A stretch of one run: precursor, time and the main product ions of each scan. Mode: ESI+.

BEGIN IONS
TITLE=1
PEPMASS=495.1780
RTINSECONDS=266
251.0667 26
265.0843 100
266.0893 20
267.0980 36
268.1000 9
269.0762 12
380.1053 3
385.0879 3
394.1304 3
487.7194 3
END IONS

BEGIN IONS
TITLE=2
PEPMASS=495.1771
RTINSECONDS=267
229.0868 5
251.0677 51
265.0840 100
266.0877 17
267.1002 42
268.1010 6
269.0763 15
275.0613 4
283.1020 8
380.1082 6
END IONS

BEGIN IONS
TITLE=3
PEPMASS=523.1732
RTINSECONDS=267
107.0837 6
229.0870 6
259.0998 11
265.0833 100
266.0858 16
267.1024 32
281.0786 78
315.1035 6
371.1064 6
387.1129 8
END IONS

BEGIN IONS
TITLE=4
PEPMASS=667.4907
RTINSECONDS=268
81.0299 16
125.0574 30
135.1190 10
163.1478 8
243.1725 33
259.1025 10
345.2405 100
346.2432 39
349.1404 80
401.1154 16
END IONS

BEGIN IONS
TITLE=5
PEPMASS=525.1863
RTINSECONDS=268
265.0844 100
266.0859 8
267.0988 35
268.1043 5
281.0787 43
282.0812 6
299.0907 9
371.1079 7
387.1118 5
405.1219 5
END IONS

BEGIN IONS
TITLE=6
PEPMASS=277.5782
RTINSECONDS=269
165.0692 21
213.0531 19
249.0841 18
258.0631 28
259.0973 22
266.0727 47
266.2633 25
274.0577 17
274.0951 16
275.0779 100
END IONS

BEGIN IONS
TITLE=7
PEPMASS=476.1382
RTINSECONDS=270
189.0526 4
229.0859 26
230.0881 7
245.1173 8
251.0680 100
252.0719 10
266.0685 5
269.0768 19
303.0535 3
371.1067 9
END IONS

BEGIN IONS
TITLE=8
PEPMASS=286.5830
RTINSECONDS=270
183.0822 10
187.0385 12
211.0732 16
213.0522 11
229.0855 59
236.0482 10
257.0614 15
266.0747 53
275.0765 100
283.0937 15
END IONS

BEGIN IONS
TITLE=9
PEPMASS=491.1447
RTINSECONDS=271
229.0837 9
245.1168 13
251.0677 32
259.0940 16
260.1007 11
265.0849 100
266.0843 11
267.1015 19
281.0720 8
386.1113 13
END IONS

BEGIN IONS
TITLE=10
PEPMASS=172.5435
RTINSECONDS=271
97.0635 17
104.0062 15
113.0544 14
124.0519 19
132.0034 46
139.0677 21
143.0251 20
150.0144 100
152.0339 17
162.0373 16
END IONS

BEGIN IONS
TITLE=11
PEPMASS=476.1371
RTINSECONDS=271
229.0854 22
230.0885 2
245.1122 6
246.1211 3
251.0684 100
252.0721 11
266.0701 3
269.0792 16
371.1033 9
380.1125 3
END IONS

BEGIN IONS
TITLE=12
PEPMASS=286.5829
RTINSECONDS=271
119.0488 15
129.0659 16
147.0373 17
175.0369 14
229.0864 100
266.0694 65
266.2493 14
274.0881 17
275.0736 88
285.0430 26
END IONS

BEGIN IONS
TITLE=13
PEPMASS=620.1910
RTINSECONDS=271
259.0989 32
281.0763 37
285.0442 33
303.1917 34
361.2324 51
386.1115 100
393.3008 58
401.1092 59
506.1524 37
599.3315 37
END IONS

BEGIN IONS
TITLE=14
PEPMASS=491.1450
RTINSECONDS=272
229.0884 8
243.1006 5
251.0661 17
259.0982 17
260.1006 13
261.1128 4
265.0839 100
266.0874 13
267.1008 22
386.1037 6
END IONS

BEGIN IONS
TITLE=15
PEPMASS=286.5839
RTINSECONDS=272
111.0492 15
186.0663 18
187.0356 17
189.0475 21
213.0529 19
215.0379 13
229.0847 87
266.0695 100
274.0935 14
275.0728 84
END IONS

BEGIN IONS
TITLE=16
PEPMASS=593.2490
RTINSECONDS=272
126.0627 7
257.0667 7
265.0843 14
266.0643 9
349.1425 100
350.1512 17
371.1039 24
378.1100 7
476.1367 12
477.1427 8
END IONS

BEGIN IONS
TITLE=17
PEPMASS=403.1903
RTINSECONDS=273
80.9466 57
229.0883 43
251.0615 26
266.0740 38
334.1340 26
335.1248 73
345.2407 30
371.1013 40
380.1064 38
403.1868 100
END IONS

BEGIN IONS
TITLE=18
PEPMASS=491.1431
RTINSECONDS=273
214.0574 7
229.0858 13
245.1185 20
251.0678 17
259.0962 25
260.1007 30
265.0840 100
266.0847 9
267.1002 20
386.1094 25
END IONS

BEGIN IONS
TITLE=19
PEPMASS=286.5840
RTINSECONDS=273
213.0541 16
229.0854 100
230.0895 13
257.0627 53
257.3042 15
266.0701 71
274.0885 24
275.0741 70
284.0862 21
285.0390 22
END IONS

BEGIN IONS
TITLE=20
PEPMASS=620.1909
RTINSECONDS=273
109.0985 60
163.1445 49
203.1748 55
259.1010 73
281.0845 71
296.0797 59
393.1032 51
401.1119 100
506.6529 74
507.1596 64
END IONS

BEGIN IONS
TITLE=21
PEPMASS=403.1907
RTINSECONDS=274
80.9481 100
135.0028 25
266.0659 26
297.0945 26
334.1217 43
335.1235 56
336.1282 27
385.0930 27
394.1227 38
403.1930 86
END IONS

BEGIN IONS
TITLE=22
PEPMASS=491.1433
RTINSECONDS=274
189.0544 15
229.0818 14
251.0695 24
259.0973 16
260.1002 41
265.0821 100
266.0895 14
267.1007 19
285.1069 10
386.1072 19
END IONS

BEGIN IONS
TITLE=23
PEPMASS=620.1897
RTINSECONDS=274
209.0768 65
290.0807 83
303.0552 89
361.2369 100
387.1340 87
393.9541 87
394.2948 88
405.1338 71
491.1378 60
499.0186 60
END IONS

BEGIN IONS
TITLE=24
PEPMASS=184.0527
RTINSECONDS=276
97.9742 15
134.0166 15
141.9596 15
143.0250 25
152.0308 56
161.0376 38
170.0406 100
173.0455 31
179.0431 33
182.0516 46
END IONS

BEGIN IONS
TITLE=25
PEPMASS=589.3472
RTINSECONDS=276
81.0296 14
125.0565 26
243.1727 17
244.1799 10
265.0788 33
345.2394 84
346.2415 40
349.1392 100
371.1008 36
476.1370 14
END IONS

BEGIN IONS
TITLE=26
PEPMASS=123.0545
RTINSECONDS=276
77.0383 9
78.0346 15
105.0250 9
107.9482 5
123.0531 100
END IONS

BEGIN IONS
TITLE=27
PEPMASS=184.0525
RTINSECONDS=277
97.9681 19
113.9634 18
123.0770 24
141.9565 40
152.0331 50
159.9710 29
161.0356 99
170.0428 79
179.0457 29
182.0521 100
END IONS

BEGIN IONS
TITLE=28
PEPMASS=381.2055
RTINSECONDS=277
205.0531 13
257.0764 26
266.0742 29
271.0985 25
275.0770 14
313.1427 100
314.1459 32
356.9849 13
371.1052 29
381.2034 18
END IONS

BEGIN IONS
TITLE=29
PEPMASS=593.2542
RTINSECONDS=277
244.1760 8
248.0589 9
265.0803 13
266.0699 15
346.2484 9
349.1409 100
350.1435 19
371.1035 23
476.1328 9
477.1389 11
END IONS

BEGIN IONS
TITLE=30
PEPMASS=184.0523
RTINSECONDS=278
113.9622 18
128.9522 13
141.9590 35
152.0319 22
156.1385 23
161.0362 100
170.0430 74
179.0479 42
182.0499 30
184.0488 19
END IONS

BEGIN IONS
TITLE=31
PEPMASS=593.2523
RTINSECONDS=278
229.0844 10
244.1759 12
257.0637 14
265.0845 24
266.0679 8
346.2552 10
349.1409 100
350.1448 35
371.1007 25
476.1415 12
END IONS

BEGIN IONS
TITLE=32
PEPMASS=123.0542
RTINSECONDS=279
88.0213 14
90.9468 12
94.0670 12
113.9559 6
123.0546 100
END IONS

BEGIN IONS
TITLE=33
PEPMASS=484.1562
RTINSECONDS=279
189.0547 5
229.0501 5
229.0860 33
243.1000 5
251.0713 13
252.0772 11
255.1335 5
259.0961 100
260.1005 14
379.1199 5
END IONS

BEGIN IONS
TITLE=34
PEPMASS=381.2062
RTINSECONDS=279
229.0839 52
251.0703 23
255.0983 18
257.0778 24
266.0708 27
271.0995 26
275.0752 54
313.1455 100
314.1471 34
371.1022 69
END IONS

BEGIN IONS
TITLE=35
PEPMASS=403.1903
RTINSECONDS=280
80.9477 38
177.0493 25
266.0715 47
275.0721 30
334.1165 34
335.1157 21
336.9879 23
371.0988 100
380.1039 21
403.1963 66
END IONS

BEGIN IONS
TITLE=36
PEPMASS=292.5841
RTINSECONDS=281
251.0676 100
252.0708 14
259.0950 3
269.0794 18
270.0877 2
272.0733 3
281.0728 2
290.0696 6
END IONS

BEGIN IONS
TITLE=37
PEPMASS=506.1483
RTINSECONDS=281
213.0590 3
229.0842 6
251.0691 58
252.0723 3
259.0966 35
265.0852 11
269.0791 6
281.0798 100
282.0842 7
299.0895 8
END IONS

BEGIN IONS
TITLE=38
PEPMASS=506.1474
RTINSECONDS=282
229.0907 10
251.0689 55
252.0682 7
259.0977 34
265.0828 17
269.0797 11
277.1479 5
281.0784 100
282.0855 14
299.0887 23
END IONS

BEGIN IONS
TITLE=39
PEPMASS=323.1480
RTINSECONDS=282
213.0515 9
239.0723 12
241.0497 14
271.0911 8
281.0781 100
282.0818 19
283.0903 15
290.0782 16
297.1135 12
299.0975 9
END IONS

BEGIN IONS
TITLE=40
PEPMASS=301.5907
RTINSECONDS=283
99.0440 31
124.0877 20
163.0732 24
176.0400 25
211.0728 20
214.0496 20
279.1071 23
281.0716 30
287.0797 50
290.0819 100
END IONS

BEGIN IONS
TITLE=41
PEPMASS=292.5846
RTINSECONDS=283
229.0839 3
251.0684 100
252.0726 22
260.1001 2
268.0793 2
269.0790 14
271.2912 2
290.0829 3
291.0822 2
END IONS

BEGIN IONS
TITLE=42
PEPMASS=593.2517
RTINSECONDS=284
229.0842 14
244.1755 13
265.0827 33
275.0732 21
345.2491 17
349.1427 100
350.1430 40
365.1190 14
371.1001 23
378.1161 16
END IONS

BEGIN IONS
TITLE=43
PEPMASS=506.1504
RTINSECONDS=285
229.0824 6
251.0681 56
259.0957 25
260.0988 4
265.0846 15
269.0800 9
280.1317 5
281.0791 100
282.0824 12
299.0911 18
END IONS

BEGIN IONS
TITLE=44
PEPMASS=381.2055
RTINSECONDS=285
214.0572 24
215.0330 25
215.0709 24
229.0856 28
257.0723 33
266.0698 56
271.1024 25
313.1434 100
314.1419 21
371.1044 26
END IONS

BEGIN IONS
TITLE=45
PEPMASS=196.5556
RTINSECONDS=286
143.0253 36
152.0318 33
157.0638 10
161.0360 78
170.0416 100
173.0400 10
179.0462 19
182.0481 19
184.0471 18
193.0586 46
END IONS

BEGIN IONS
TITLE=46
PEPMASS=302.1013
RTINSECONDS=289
175.0381 18
241.1313 10
258.0753 14
259.0919 13
272.0707 13
281.0775 24
286.0736 13
287.0797 56
290.0799 21
302.1050 100
END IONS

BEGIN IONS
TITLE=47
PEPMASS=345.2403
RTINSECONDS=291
81.0311 29
107.0842 17
109.1001 12
119.0906 16
125.0575 72
163.1468 37
183.1076 13
243.1712 100
327.1573 15
345.2437 83
END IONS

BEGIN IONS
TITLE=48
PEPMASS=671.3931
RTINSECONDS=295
81.0304 10
125.0580 16
243.1725 36
345.2397 76
346.2420 27
347.2439 12
349.1415 100
350.1470 32
351.1476 7
418.0963 5
END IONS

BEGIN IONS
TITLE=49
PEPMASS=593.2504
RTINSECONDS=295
227.0664 6
230.0887 6
265.0825 10
266.0743 9
275.0748 10
349.1423 100
350.1396 18
371.0999 24
476.1410 15
477.1435 7
END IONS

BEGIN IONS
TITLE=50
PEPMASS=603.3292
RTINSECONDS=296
81.0313 15
125.0581 26
164.1511 7
243.1733 41
244.1759 6
281.0811 12
345.2408 100
346.2446 24
349.1411 74
386.1127 8
END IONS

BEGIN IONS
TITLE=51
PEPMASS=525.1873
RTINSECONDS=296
229.0865 6
265.0359 7
265.0854 100
266.0851 19
267.1015 18
268.1001 5
280.1281 7
281.0788 62
282.0819 15
299.1006 5
END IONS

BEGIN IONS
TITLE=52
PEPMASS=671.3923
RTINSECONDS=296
81.0309 10
125.0556 9
135.1162 5
203.1816 7
243.1728 13
345.2421 58
346.2468 27
349.1417 100
350.1422 26
351.1518 6
END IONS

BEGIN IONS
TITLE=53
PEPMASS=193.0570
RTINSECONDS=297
124.0369 21
135.0435 24
143.0246 57
152.0301 75
161.0366 100
170.0403 87
178.0561 30
179.0429 30
190.0627 19
193.0544 85
END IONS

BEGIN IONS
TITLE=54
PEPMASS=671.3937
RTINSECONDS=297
81.0313 13
125.0597 8
147.1144 5
163.1499 7
243.1749 23
345.2421 44
346.2431 21
349.1415 100
350.1436 15
390.1761 5
END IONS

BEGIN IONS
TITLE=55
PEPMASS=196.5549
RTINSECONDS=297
134.0198 13
143.0243 13
152.0311 49
161.0364 60
170.0422 100
173.0454 9
179.0454 24
182.0487 10
183.0811 10
193.0577 22
END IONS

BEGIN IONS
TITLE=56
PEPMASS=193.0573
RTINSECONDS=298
134.0271 37
135.0448 100
151.0159 35
152.0313 60
161.0370 93
167.9728 33
170.0440 64
173.0929 32
179.0432 55
183.0840 47
END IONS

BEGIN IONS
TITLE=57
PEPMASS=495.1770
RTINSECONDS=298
202.0275 5
251.0700 41
252.0709 6
265.0848 100
266.0877 40
267.0417 4
267.0994 49
268.1045 5
269.0780 11
285.1101 8
END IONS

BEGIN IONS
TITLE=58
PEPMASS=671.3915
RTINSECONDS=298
81.0320 5
125.0558 9
163.1479 7
183.0973 7
243.1752 36
244.1711 5
345.2406 54
346.2434 19
349.1419 100
350.1436 16
END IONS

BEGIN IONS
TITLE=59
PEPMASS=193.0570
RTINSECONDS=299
130.0108 17
135.0423 12
143.0230 32
152.0307 23
156.0377 12
161.0366 53
170.0412 100
173.0478 12
178.0592 15
187.0618 15
END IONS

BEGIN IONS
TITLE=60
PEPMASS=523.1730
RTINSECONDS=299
257.0647 6
265.0828 100
266.0830 15
267.1002 44
281.0359 8
281.0809 62
283.0920 5
299.0861 11
406.1233 8
507.4940 6
END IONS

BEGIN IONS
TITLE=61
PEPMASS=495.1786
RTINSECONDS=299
203.1852 4
251.0696 43
252.0717 8
265.0834 100
266.0880 15
267.0997 37
268.1017 10
269.0780 6
285.1023 4
384.1196 4
END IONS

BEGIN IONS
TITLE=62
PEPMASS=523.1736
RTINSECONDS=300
229.0863 7
265.0830 100
266.0857 16
267.1005 24
281.0777 73
282.0865 13
299.0877 13
306.0997 5
314.1252 4
371.1090 13
END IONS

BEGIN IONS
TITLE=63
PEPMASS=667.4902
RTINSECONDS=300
81.0323 20
125.0567 19
183.1003 7
203.1772 6
243.1737 34
343.2285 8
345.2398 100
346.2395 26
349.1421 30
358.1340 6
END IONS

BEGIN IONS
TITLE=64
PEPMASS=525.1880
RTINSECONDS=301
265.0847 100
266.0850 6
267.1011 26
281.0786 52
282.0825 10
299.0908 7
371.1046 6
380.1126 5
387.1126 5
420.1311 6
END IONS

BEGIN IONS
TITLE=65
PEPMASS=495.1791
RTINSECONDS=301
251.0681 27
252.0725 8
253.0955 4
265.0837 100
266.0879 14
267.0996 31
268.1017 7
269.0765 9
285.1003 8
384.1080 5
END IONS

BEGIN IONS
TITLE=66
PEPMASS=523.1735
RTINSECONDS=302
229.0850 9
259.0990 12
265.0848 100
266.0851 20
267.0993 50
281.0775 68
282.0804 9
285.1045 12
299.0878 14
371.1064 9
END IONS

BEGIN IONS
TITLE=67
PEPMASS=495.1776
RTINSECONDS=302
229.0900 4
251.0668 25
252.0745 5
265.0841 100
266.0873 17
267.0990 36
268.0991 7
269.0732 8
285.1093 4
387.1091 4
END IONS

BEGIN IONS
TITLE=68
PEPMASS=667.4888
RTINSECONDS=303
81.0292 12
125.0571 16
163.1516 10
243.1735 69
244.1770 20
338.1172 12
345.2388 100
346.2370 22
349.1418 74
350.1455 17
END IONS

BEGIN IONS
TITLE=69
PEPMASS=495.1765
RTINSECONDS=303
235.1269 3
251.0673 30
265.0836 100
266.0886 14
267.0990 27
268.1064 8
269.0766 9
285.1090 6
387.1123 3
395.1168 3
END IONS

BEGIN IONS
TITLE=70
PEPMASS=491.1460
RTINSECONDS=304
251.0681 23
259.0959 18
260.0978 17
261.1843 9
265.0839 100
266.0867 14
267.0998 21
269.0739 15
285.1134 6
386.1113 7
END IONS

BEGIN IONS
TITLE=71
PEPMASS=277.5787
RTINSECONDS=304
185.0584 20
194.8466 18
207.8472 24
218.9953 17
229.0839 17
265.0936 19
266.0627 34
274.0538 18
275.0750 100
276.0726 28
END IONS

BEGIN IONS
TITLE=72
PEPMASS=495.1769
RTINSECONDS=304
229.0892 5
251.0688 26
252.0702 14
265.0838 100
266.0864 12
267.1002 42
268.0972 9
269.0813 7
285.1085 9
380.1098 5
END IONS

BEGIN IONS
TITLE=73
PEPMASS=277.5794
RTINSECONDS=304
132.0071 16
143.0243 24
152.0318 14
161.0430 16
181.1214 15
229.0843 14
259.1024 14
266.0709 100
267.0315 24
275.0764 22
END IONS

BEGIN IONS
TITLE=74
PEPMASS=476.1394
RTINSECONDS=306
229.0860 36
230.0876 8
245.1152 7
246.1261 4
251.0679 100
252.0742 14
267.0735 4
269.0795 26
371.1007 9
380.1069 6
END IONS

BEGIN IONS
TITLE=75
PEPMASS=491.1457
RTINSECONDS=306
229.0837 9
251.0684 36
259.0941 17
260.1022 12
265.0835 100
266.0861 14
267.1007 31
272.0685 6
386.1064 9
395.1168 7
END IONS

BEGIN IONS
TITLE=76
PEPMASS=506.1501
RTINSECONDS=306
229.0848 12
251.0678 68
252.0700 7
259.0959 37
260.0991 6
265.0829 12
269.0812 13
281.0793 100
282.0807 13
299.0887 27
END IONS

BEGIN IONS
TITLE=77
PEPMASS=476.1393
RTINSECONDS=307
229.0845 22
245.0842 3
245.1146 7
251.0685 100
252.0727 13
259.0924 3
269.0790 24
275.0764 3
362.0975 3
371.1015 12
END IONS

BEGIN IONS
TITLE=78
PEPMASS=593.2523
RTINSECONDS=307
229.0838 22
265.0831 22
266.0725 9
317.0897 10
346.2501 7
349.1419 100
350.1443 32
361.2304 6
380.1080 8
476.1445 11
END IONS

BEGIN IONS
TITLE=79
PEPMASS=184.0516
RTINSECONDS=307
97.9671 69
128.0618 82
135.0375 48
141.9606 60
159.9682 42
161.0349 81
170.0366 53
177.0303 42
179.0503 100
182.0524 74
END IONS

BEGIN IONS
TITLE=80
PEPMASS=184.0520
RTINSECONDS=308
97.9722 34
129.9613 51
141.9545 43
156.0871 32
159.9677 50
161.0386 100
170.0351 48
173.0471 35
179.0440 44
182.0526 68
END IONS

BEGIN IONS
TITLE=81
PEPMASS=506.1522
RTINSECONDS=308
229.0842 13
251.0707 44
252.0707 8
259.0948 27
265.0861 16
269.0757 11
281.0797 100
282.0858 8
299.0872 21
401.1073 5
END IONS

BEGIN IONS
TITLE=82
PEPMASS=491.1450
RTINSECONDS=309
229.0483 13
229.0849 21
251.0658 18
259.0963 14
260.0986 20
265.0837 100
266.0875 11
267.0442 11
267.0992 19
386.1096 35
END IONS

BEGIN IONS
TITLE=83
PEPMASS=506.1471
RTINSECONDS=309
229.0864 5
251.0680 37
252.0684 8
259.0977 16
260.1007 8
265.0845 13
269.0759 5
281.0776 100
282.0800 9
299.0920 15
END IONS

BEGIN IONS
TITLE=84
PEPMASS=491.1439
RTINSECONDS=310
229.0857 10
245.1155 8
251.0712 12
259.0952 17
260.0973 14
265.0839 100
266.0891 6
267.1000 15
273.0789 6
281.0766 6
END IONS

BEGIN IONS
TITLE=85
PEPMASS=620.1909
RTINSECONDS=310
152.0629 47
296.2544 96
362.9607 44
386.1116 100
392.2538 45
401.1157 77
419.1025 49
506.1619 89
506.6519 42
507.1488 89
END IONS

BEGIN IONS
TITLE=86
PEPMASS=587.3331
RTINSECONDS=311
81.0298 28
125.0551 38
243.1703 72
244.1701 16
259.0956 15
265.0875 61
327.1568 36
345.2402 100
346.2444 23
349.1429 20
END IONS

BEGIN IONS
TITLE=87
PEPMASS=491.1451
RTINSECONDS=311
230.0882 12
251.0691 16
259.0997 10
260.1001 24
265.0843 100
266.0839 14
267.1015 16
285.1110 6
377.0975 6
395.1237 9
END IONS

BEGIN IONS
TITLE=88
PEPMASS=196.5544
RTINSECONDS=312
134.0200 21
143.0243 43
152.0300 53
161.0361 100
170.0402 71
172.0385 13
179.0459 47
182.0512 26
191.0556 14
193.0577 23
END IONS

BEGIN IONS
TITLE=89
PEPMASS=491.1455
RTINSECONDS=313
229.0875 11
230.0894 13
243.0978 8
245.1186 14
251.0671 25
259.0978 20
260.1004 44
265.0832 100
266.0834 16
267.0955 15
END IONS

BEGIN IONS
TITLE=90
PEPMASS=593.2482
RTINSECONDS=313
125.0570 15
229.0877 15
248.0551 10
257.0661 10
345.2411 13
349.1440 100
350.1464 23
370.1157 14
371.1098 20
476.1362 12
END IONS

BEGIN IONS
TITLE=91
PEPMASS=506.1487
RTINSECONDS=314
229.0862 13
251.0692 31
259.0959 15
260.1003 10
265.0851 15
267.0996 5
269.0776 10
281.0790 100
282.0819 8
299.0891 15
END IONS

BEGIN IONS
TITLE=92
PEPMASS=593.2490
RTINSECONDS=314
229.0869 20
243.1759 12
257.0612 21
265.0848 22
303.0531 21
349.1428 100
350.1481 25
371.1043 26
380.1091 15
476.1418 13
END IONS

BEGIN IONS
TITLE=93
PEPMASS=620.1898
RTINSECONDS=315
261.1948 41
281.0748 100
296.2613 74
321.0671 51
361.2365 86
384.1191 48
386.1104 50
402.1242 58
491.1442 58
506.1444 54
END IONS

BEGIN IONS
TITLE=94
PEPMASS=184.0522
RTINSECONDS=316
131.9744 30
139.0221 30
146.0105 27
152.0313 45
161.0341 69
168.9952 28
170.0404 100
179.0491 57
181.0319 31
182.0474 62
END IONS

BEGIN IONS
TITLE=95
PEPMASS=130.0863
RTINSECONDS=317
84.0804 72
130.0855 100
END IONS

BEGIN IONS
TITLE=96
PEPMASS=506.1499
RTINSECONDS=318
229.0858 10
245.1192 6
251.0683 75
259.0974 36
265.0869 10
269.0806 8
280.1301 7
281.0784 100
282.0825 6
299.0926 23
END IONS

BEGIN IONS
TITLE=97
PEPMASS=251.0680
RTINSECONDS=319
154.0581 3
160.0791 4
166.0872 4
174.0193 5
188.0257 6
195.0643 13
226.9293 6
231.0751 5
251.0676 100
END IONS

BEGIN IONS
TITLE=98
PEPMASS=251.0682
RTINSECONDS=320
145.0491 4
191.0698 3
194.0898 5
195.0693 11
198.7851 3
216.0278 4
243.9095 2
248.0825 4
251.0688 100
END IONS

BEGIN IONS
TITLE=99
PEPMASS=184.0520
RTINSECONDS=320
97.9684 50
134.0241 43
141.9595 37
142.0451 33
152.0309 94
161.0363 93
162.0047 41
170.0363 100
179.0443 35
182.0483 55
END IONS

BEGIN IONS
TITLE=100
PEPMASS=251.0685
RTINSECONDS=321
84.9686 4
145.0512 6
159.0329 6
163.0268 3
177.0497 4
195.0649 4
227.8045 3
237.0223 5
247.0172 4
251.0652 100
END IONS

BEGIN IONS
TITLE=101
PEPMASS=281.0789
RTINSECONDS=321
123.0811 4
151.1106 4
196.0634 5
213.0233 4
213.1069 5
265.0943 3
271.1346 6
272.0666 4
278.2840 5
281.0809 100
END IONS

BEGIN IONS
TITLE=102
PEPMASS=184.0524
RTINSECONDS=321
97.9688 62
141.9595 35
152.0301 68
155.0873 27
159.9713 30
161.0341 28
169.0573 29
170.0428 100
179.0483 28
182.0513 50
END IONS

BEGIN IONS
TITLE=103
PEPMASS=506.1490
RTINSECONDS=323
251.0677 54
252.0729 6
259.0984 27
260.0989 8
265.0837 20
269.0811 6
280.1307 6
281.0802 100
282.0819 5
299.0895 22
END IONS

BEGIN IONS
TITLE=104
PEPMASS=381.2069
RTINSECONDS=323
213.0502 14
228.0773 9
229.0531 12
249.0476 9
257.0814 21
266.0674 36
313.1452 100
314.1478 17
371.1047 39
379.0865 12
END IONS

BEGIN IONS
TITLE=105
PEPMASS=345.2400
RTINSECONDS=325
81.0309 99
107.0866 27
125.0574 51
163.1475 25
193.0592 16
243.1724 100
261.1803 16
289.0191 13
314.0413 17
345.2358 76
END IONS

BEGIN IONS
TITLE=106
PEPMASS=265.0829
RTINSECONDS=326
159.0410 14
175.1219 25
182.0350 18
190.0537 19
200.0605 14
218.0798 19
228.9622 20
229.0141 16
247.1097 15
265.0808 100
END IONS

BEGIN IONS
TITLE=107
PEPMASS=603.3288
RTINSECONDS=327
81.0309 16
125.0570 26
243.1717 54
281.0788 13
345.2411 63
346.2474 18
349.1414 100
350.1458 9
369.1152 7
386.1050 7
END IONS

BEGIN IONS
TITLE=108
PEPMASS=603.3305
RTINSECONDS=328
81.0312 26
125.0573 69
243.1737 43
244.1716 16
281.0789 27
345.2401 71
346.2439 32
349.1431 100
386.1074 23
491.1429 18
END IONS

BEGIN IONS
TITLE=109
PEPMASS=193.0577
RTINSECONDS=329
119.0919 19
134.0209 39
135.0447 89
135.1212 18
152.0307 100
155.0317 19
155.0894 19
161.0358 94
170.0450 42
179.0452 35
END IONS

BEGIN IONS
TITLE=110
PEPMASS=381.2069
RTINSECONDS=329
189.0545 9
205.0533 9
229.0897 12
253.0833 9
266.0721 16
271.0953 11
297.1337 10
313.1439 100
314.1405 17
371.1065 32
END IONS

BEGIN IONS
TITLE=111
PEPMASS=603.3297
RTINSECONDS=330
81.0304 21
125.0569 17
243.1723 28
244.1771 8
281.0771 21
345.2397 100
346.2412 21
349.1433 75
350.1467 11
386.1113 10
END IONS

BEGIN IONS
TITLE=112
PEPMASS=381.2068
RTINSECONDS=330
213.0541 12
257.0776 19
258.0840 19
266.0736 13
275.0720 30
303.0609 17
313.1434 100
314.1496 14
361.0586 13
371.0998 44
END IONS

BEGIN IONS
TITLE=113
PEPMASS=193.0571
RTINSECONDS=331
107.0501 25
123.1168 30
124.0366 29
135.0440 84
143.0313 25
152.0301 77
161.0338 100
170.0414 78
179.0474 67
193.0593 30
END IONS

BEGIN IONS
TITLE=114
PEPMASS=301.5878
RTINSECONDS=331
139.0769 18
153.0882 19
163.0782 37
232.0983 36
240.8649 18
244.1050 18
245.1206 27
266.0612 26
281.0757 100
290.0814 60
END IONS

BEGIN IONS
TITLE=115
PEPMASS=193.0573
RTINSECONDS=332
115.0300 14
134.0289 13
135.0450 33
143.0230 45
152.0291 81
152.9602 15
161.0352 12
169.0531 23
170.0432 100
185.0548 13
END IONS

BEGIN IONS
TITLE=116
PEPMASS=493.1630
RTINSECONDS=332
229.0836 9
251.0686 46
252.0707 8
265.0845 100
266.0860 14
267.0991 52
268.0997 8
269.0776 13
285.1067 18
386.1086 12
END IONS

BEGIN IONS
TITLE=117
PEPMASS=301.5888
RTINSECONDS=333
112.9921 19
113.0594 34
197.0280 19
237.1936 23
243.1027 19
259.0996 26
279.1072 19
281.0752 86
287.0772 20
290.0822 100
END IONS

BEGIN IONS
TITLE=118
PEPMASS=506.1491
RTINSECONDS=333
229.0861 8
251.0688 49
259.0974 22
265.0846 15
269.0764 6
280.1357 6
281.0794 100
282.0827 8
299.0854 23
371.0947 4
END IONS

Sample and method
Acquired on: maXis 4G
Sample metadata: run type: blank; method: maXis 4G LC-MS
Dataset: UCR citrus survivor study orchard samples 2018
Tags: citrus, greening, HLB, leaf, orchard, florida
